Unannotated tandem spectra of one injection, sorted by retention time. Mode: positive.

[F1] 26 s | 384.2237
70.0669 : 5% | 86.0969 : 59% | 87.0994 : 4% | 132.1016 : 100% | 133.1058 : 7% | 141.1048 : 10% | 145.0317 : 5% | 169.0957 : 5% | 213.1243 : 16% | 214.1266 : 9% |
223.1418 : 4% | 275.1097 : 6%

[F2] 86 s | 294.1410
84.0805 : 5% | 103.0552 : 9% | 120.0817 : 100% | 121.0814 : 6% | 130.0496 : 5% | 131.0483 : 8% | 136.0787 : 8% | 166.0874 : 22% | 177.1423 : 5% | 186.0921 : 17% |
187.0944 : 7% | 232.0995 : 10% | 248.1302 : 6% | 278.1007 : 5%

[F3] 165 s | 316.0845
105.0339 : 12% | 139.0204 : 28% | 149.0593 : 19% | 150.0652 : 5% | 167.0163 : 100% | 168.0190 : 7%

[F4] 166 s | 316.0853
105.0358 : 7% | 139.0219 : 24% | 149.0062 : 5% | 149.0611 : 15% | 167.0163 : 100% | 168.0225 : 4% | 175.0225 : 5% | 193.0335 : 9%

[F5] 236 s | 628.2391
106.0284 : 6% | 124.0406 : 9% | 137.0604 : 56% | 138.0600 : 6% | 163.0746 : 30% | 164.0786 : 4% | 175.0747 : 100% | 176.0769 : 15% | 268.0844 : 10% | 325.1424 : 8% |
343.1532 : 6%

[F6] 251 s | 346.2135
109.0733 : 2% | 111.0910 : 3% | 121.0664 : 1% | 137.0589 : 1% | 147.0977 : 2% | 158.0968 : 2% | 174.1001 : 2% | 188.1151 : 6% | 189.0977 : 2% | 189.1256 : 14% |
190.1313 : 5% | 202.1323 : 10% | 203.0516 : 1% | 203.1414 : 3% | 228.1091 : 3% | 232.1438 : 3% | 247.1325 : 8% | 258.1959 : 18% | 259.2010 : 2% | 263.1735 : 2% |
274.1226 : 2% | 274.1513 : 3% | 288.1699 : 3% | 300.2147 : 2% | 302.2273 : 3% | 305.1844 : 2% | 346.2128 : 100%

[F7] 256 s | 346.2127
105.0721 : 1% | 111.0885 : 1% | 137.0462 : 1% | 188.1198 : 4% | 189.1259 : 7% | 201.0056 : 2% | 202.1343 : 16% | 203.1416 : 2% | 216.1480 : 1% | 247.1301 : 12% |
258.1976 : 16% | 259.1963 : 3% | 260.1380 : 7% | 271.0598 : 10% | 272.0662 : 2% | 288.1743 : 3% | 302.2222 : 5% | 305.1822 : 2% | 346.2120 : 100%

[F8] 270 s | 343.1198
111.0900 : 11% | 119.0484 : 14% | 137.0594 : 24% | 145.0286 : 100% | 149.0601 : 20% | 151.0773 : 23% | 164.0797 : 9% | 177.0544 : 94% | 178.0620 : 12% | 183.1369 : 16% |
188.1156 : 11% | 189.1242 : 37% | 202.1345 : 41% | 203.1410 : 12% | 205.0635 : 21% | 228.1141 : 11% | 233.0618 : 30% | 236.1218 : 11% | 247.1321 : 31% | 250.0635 : 14% |
258.1955 : 56% | 260.1421 : 9% | 265.0862 : 29% | 267.0645 : 9% | 274.1490 : 10% | 278.0569 : 9% | 288.1747 : 15% | 293.0854 : 10% | 302.2189 : 11%

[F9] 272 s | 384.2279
114.0559 : 4% | 123.0891 : 5% | 137.0590 : 9% | 137.1064 : 58% | 138.1151 : 100% | 139.1193 : 13% | 251.1422 : 6% | 382.2890 : 9%

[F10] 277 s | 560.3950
140.0679 : 15% | 560.3953 : 100%

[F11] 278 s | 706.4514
285.1668 : 2% | 287.0579 : 4% | 291.1364 : 2% | 615.1765 : 2% | 704.4310 : 2% | 706.4526 : 100%

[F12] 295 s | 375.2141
192.1074 : 3% | 261.1833 : 8% | 357.2018 : 18% | 375.2171 : 100%

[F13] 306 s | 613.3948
145.0497 : 4% | 161.1313 : 8% | 213.1626 : 14% | 214.1670 : 7% | 231.1705 : 6% | 255.1802 : 5% | 271.2017 : 9% | 273.1866 : 37% | 274.1906 : 9% | 289.2161 : 100% |
290.2205 : 24% | 291.1944 : 15% | 353.2293 : 11% | 373.2767 : 11% | 379.3004 : 7% | 397.3093 : 11% | 413.2997 : 4% | 415.3201 : 21% | 416.3121 : 4% | 431.3160 : 42% |
432.3213 : 10% | 433.3251 : 9% | 449.3299 : 31% | 450.3272 : 8%

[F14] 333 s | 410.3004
114.0663 : 100% | 115.0652 : 4% | 392.2917 : 7% | 410.3015 : 39%

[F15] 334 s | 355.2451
353.2315 : 11% | 355.2447 : 100%

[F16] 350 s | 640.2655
127.0392 : 4% | 145.0478 : 10% | 158.9985 : 4% | 177.0088 : 6% | 200.0442 : 6% | 241.0443 : 4% | 263.0605 : 74% | 279.0389 : 5% | 321.0542 : 4% | 344.0862 : 100% |
345.0862 : 13% | 381.0746 : 7% | 397.1884 : 22% | 397.6898 : 7% | 406.1919 : 5% | 423.0754 : 5% | 478.2158 : 30% | 478.7150 : 17% | 487.2231 : 13% | 525.1110 : 11% |
559.2396 : 9% | 559.7366 : 5% | 640.2643 : 52%

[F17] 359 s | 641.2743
127.0402 : 10% | 145.0477 : 5% | 200.0508 : 5% | 263.0609 : 53% | 272.0612 : 6% | 279.0371 : 5% | 344.0862 : 100% | 345.0894 : 6% | 381.0742 : 8% | 398.1988 : 11% |
398.7000 : 8% | 479.2199 : 22% | 479.7252 : 14% | 480.2175 : 5% | 488.2318 : 5% | 488.7238 : 5% | 525.1078 : 4% | 560.2514 : 11% | 560.7490 : 6% | 561.2536 : 4% |
641.2742 : 50%

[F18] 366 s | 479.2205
85.0288 : 2% | 98.9765 : 4% | 136.0731 : 4% | 145.0461 : 2% | 158.9969 : 8% | 177.0065 : 7% | 182.0318 : 5% | 191.0377 : 6% | 195.0183 : 3% | 199.1490 : 2% |
219.0177 : 6% | 237.0266 : 5% | 254.0596 : 2% | 261.0261 : 3% | 263.0607 : 13% | 272.0667 : 12% | 279.0385 : 4% | 289.2177 : 3% | 326.1753 : 5% | 326.6754 : 4% |
335.1804 : 13% | 335.6825 : 6% | 336.1849 : 2% | 398.1954 : 50% | 398.6977 : 28% | 399.1989 : 11% | 399.6985 : 4% | 400.1881 : 5% | 407.1996 : 3% | 407.6966 : 3% |
419.2067 : 2% | 423.0771 : 4% | 441.0905 : 5% | 479.2220 : 100%

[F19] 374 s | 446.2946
74.0245 : 5% | 102.0557 : 11% | 149.0257 : 19% | 166.0545 : 64% | 167.0558 : 5% | 318.2738 : 9% | 319.2809 : 7% | 364.2846 : 100% | 365.2324 : 6% | 365.2895 : 38% |
366.2923 : 5%

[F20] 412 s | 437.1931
329.2004 : 8% | 347.2099 : 7% | 434.3427 : 11% | 437.1928 : 100%

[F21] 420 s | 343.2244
105.0362 : 5% | 167.0843 : 7% | 195.0814 : 16% | 223.0734 : 20% | 224.0806 : 6% | 251.0695 : 9% | 343.2231 : 100%

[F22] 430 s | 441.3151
136.0789 : 2% | 145.0293 : 8% | 151.1217 : 2% | 162.0589 : 3% | 166.0848 : 3% | 266.2837 : 21% | 267.2899 : 5% | 284.2919 : 2% | 438.3250 : 2% | 439.3085 : 2% |
441.3149 : 100%

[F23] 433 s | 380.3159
72.0820 : 88% | 95.0870 : 49% | 107.0856 : 17% | 118.0855 : 100% | 121.0996 : 18% | 133.1021 : 24% | 245.2260 : 22% | 263.2372 : 17%

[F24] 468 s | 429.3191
120.0808 : 11% | 307.3120 : 3% | 339.2212 : 3% | 427.3649 : 3% | 429.3196 : 100%

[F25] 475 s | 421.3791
307.3117 : 11% | 421.3779 : 100%

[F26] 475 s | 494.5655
311.1884 : 11% | 312.1911 : 4% | 329.1977 : 8% | 367.2108 : 5% | 413.3192 : 4% | 494.5668 : 100%

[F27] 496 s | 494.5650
242.2849 : 3% | 251.0455 : 3% | 307.1102 : 9% | 308.1140 : 3% | 363.1730 : 12% | 364.1717 : 3% | 419.2324 : 2% | 441.2191 : 3% | 494.5656 : 100%

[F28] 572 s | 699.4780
184.0729 : 6% | 265.2446 : 6% | 313.2022 : 6% | 339.2910 : 9% | 524.4755 : 6% | 577.5113 : 6% | 599.5060 : 14% | 601.5161 : 11% | 603.5399 : 21% | 604.5333 : 7% |
605.5391 : 6% | 699.4760 : 100%

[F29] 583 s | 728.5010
184.0725 : 99% | 185.0777 : 9% | 466.5309 : 5% | 563.3759 : 5% | 605.5426 : 5% | 631.5653 : 7% | 680.4719 : 4% | 725.5170 : 4% | 728.4973 : 100%

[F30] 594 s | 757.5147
184.0731 : 100% | 185.0766 : 5% | 757.5184 : 26%

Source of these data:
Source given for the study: food metagenome
Acquired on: maXis
Sample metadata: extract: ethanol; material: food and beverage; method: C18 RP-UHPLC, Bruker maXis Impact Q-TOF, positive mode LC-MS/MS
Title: Global Foodomics dataset 3500
